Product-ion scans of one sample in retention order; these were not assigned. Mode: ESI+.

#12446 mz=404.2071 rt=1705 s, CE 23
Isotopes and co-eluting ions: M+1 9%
m/z = 57.985 118.094 154.075 183.801 202.078 228.964
INTENSITY = 199 205 186 222 999 259

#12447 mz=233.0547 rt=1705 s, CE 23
m/z = 88.978 202.078 228.966 233.054
INTENSITY = 140 646 182 999

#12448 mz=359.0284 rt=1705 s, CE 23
m/z = 67.006 71.584 150.398 202.077 280.335
INTENSITY = 126 129 140 999 137

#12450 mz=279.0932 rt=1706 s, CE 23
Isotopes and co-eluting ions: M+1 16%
m/z = 52.964 95.985 155.821 193.057 202.078 228.969 241.153 279.093
INTENSITY = 76 56 67 80 365 75 63 999

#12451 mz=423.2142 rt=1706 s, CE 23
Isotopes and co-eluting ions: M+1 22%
m/z = 73.001 74.907 161.942 170.910 176.136 202.078 203.085 228.964 277.254 361.989 423.214
INTENSITY = 96 93 88 101 92 643 111 101 88 93 999

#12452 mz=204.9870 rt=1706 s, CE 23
m/z = 79.096 84.096 154.955 156.857 179.783 202.078 204.987
INTENSITY = 102 112 108 106 110 605 999

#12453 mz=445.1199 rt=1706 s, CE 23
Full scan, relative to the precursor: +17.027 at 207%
m/z = 67.971 202.078 228.955 228.968 234.108 248.765 359.029
INTENSITY = 183 999 183 350 186 186 258

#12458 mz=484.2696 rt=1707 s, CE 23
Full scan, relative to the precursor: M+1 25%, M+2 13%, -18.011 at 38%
m/z = 51.956 58.933 71.105 72.957 75.889 202.078 203.082 228.959 228.971 307.284 484.275
INTENSITY = 227 204 207 207 181 999 315 247 404 203 277

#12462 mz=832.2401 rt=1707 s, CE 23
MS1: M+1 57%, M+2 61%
m/z = 94.885 107.967 170.934 221.084 239.095 281.051 299.062 355.070 356.070 415.037 429.086 503.108 727.927
INTENSITY = 87 103 90 148 128 212 385 999 134 228 221 93 98

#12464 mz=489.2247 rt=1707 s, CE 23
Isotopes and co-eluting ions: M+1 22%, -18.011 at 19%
m/z = 65.900 153.000 162.033 191.062 193.080 227.928 228.966 256.722 290.266 420.752 489.225
INTENSITY = 68 74 71 72 65 69 76 64 85 78 999

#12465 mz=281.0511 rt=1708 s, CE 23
m/z = 58.970 66.092 69.900 233.172 281.051
INTENSITY = 366 355 415 392 999

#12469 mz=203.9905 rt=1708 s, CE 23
m/z = 103.002 125.047 180.872 203.990
INTENSITY = 133 136 121 999

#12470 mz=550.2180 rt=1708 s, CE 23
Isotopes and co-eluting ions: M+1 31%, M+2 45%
m/z = 105.013 106.948 228.779 255.769 303.164 308.242 387.144
INTENSITY = 999 733 772 716 876 759 808

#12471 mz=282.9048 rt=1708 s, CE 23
m/z = 121.102 198.815 228.966
INTENSITY = 309 348 999

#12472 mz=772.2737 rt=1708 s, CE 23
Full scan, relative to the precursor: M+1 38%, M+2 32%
m/z = 221.085 265.145 295.101 396.170
INTENSITY = 886 999 897 982

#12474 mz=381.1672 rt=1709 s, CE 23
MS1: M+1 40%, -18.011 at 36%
m/z = 75.075 86.085 89.974 97.074 228.970 254.225 255.230 292.067 342.068 381.167
INTENSITY = 60 60 50 54 72 53 55 59 63 999

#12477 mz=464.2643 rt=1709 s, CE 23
m/z = 60.434 65.233 72.529 95.342 117.406 180.493 187.887 376.766
INTENSITY = 867 990 999 886 809 953 892 962

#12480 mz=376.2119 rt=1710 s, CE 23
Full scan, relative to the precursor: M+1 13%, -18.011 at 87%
m/z = 88.978 92.092 119.938 129.028 152.919 208.761 228.965 275.935
INTENSITY = 932 705 687 780 818 797 999 670

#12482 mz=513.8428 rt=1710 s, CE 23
m/z = 86.876 178.974 202.066 202.089 228.931 252.953 293.079
INTENSITY = 542 538 999 840 459 504 525

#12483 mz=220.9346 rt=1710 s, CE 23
m/z = 66.907 90.977 91.104 137.161 193.966 215.195
INTENSITY = 284 999 284 336 317 288

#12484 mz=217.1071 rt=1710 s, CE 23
m/z = 94.033 215.157 217.107
INTENSITY = 232 223 999

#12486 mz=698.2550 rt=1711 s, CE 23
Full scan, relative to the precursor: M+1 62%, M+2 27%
m/z = 165.850 221.085 228.967 369.122 529.296
INTENSITY = 578 690 999 733 619

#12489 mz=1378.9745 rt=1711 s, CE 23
m/z = 148.215 187.182 202.089 239.845 280.653 422.550
INTENSITY = 612 599 999 823 735 565

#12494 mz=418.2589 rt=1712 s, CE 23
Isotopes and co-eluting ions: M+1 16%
m/z = 59.126 61.454 68.836 115.032 136.555 141.532 283.538
INTENSITY = 906 864 979 938 816 999 974

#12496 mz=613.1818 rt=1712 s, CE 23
m/z = 355.070 356.071 357.069 358.069 440.000 520.995
INTENSITY = 550 664 811 999 486 409

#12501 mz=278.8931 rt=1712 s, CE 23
m/z = 60.024 62.895 228.968 234.040 276.191
INTENSITY = 508 600 999 668 620

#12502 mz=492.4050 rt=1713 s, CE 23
m/z = 105.144 180.986 223.069 429.807
INTENSITY = 944 822 830 999

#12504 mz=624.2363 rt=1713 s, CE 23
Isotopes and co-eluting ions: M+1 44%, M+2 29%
m/z = 69.910 109.847 124.127 226.143 228.968 342.660 513.813 549.013
INTENSITY = 618 634 602 594 999 669 691 643

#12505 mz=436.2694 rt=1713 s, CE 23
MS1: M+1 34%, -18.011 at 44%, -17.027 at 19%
m/z = 77.917 174.226 202.089 207.132 228.968
INTENSITY = 486 518 999 513 627

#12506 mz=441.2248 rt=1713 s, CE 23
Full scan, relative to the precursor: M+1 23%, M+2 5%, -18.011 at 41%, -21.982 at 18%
m/z = 202.089 228.968 246.116 260.747 383.308 441.225
INTENSITY = 78 42 40 40 38 999

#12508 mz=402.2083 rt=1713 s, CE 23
m/z = 63.883 70.701 72.691 74.453 103.364 104.388 128.110 177.605 252.753
INTENSITY = 815 955 999 936 827 945 749 996 918

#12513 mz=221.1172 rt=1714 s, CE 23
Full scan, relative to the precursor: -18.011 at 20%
m/z = 77.973 90.977 97.002 114.919 202.089 221.117
INTENSITY = 70 192 71 71 130 999

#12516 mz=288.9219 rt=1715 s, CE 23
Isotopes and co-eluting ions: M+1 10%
m/z = 74.944 129.062 203.085 220.935
INTENSITY = 126 134 999 190

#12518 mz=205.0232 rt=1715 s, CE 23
m/z = 61.896 92.021 153.991 181.826 205.023
INTENSITY = 77 67 71 62 999

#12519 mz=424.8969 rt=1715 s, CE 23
m/z = 61.947 98.101 174.047 228.966 313.304 330.401 408.760
INTENSITY = 168 163 165 999 186 147 169

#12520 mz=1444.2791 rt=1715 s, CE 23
m/z = 319.086 334.028 343.689 746.115 754.479
INTENSITY = 859 815 999 857 758

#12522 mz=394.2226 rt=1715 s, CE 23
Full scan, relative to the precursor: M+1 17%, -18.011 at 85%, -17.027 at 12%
m/z = 51.993 75.030 88.978 202.066 202.089 228.965 273.972
INTENSITY = 465 579 799 999 991 799 592

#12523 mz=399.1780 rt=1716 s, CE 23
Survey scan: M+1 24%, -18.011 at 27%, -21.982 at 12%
m/z = 51.033 186.016 228.960 228.972 299.820 363.189 374.436 399.178
INTENSITY = 24 23 25 27 24 26 26 999

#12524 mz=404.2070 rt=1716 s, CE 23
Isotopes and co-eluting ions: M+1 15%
m/z = 150.128 162.135 225.131 228.957 228.972
INTENSITY = 441 444 432 950 999

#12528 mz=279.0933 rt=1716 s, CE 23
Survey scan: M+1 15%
m/z = 69.071 119.113 120.051 124.062 279.093
INTENSITY = 58 51 50 66 999

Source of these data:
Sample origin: Homo sapiens
Instrument: Thermo Orbitrap Exploris 240
This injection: strain: HFF-hTERT fibroblasts; treatment: mock infection; time: 24 hours post infection; material: cultured fibroblast cells; sample source: Primary human fibroblast cells (HFF)
Project: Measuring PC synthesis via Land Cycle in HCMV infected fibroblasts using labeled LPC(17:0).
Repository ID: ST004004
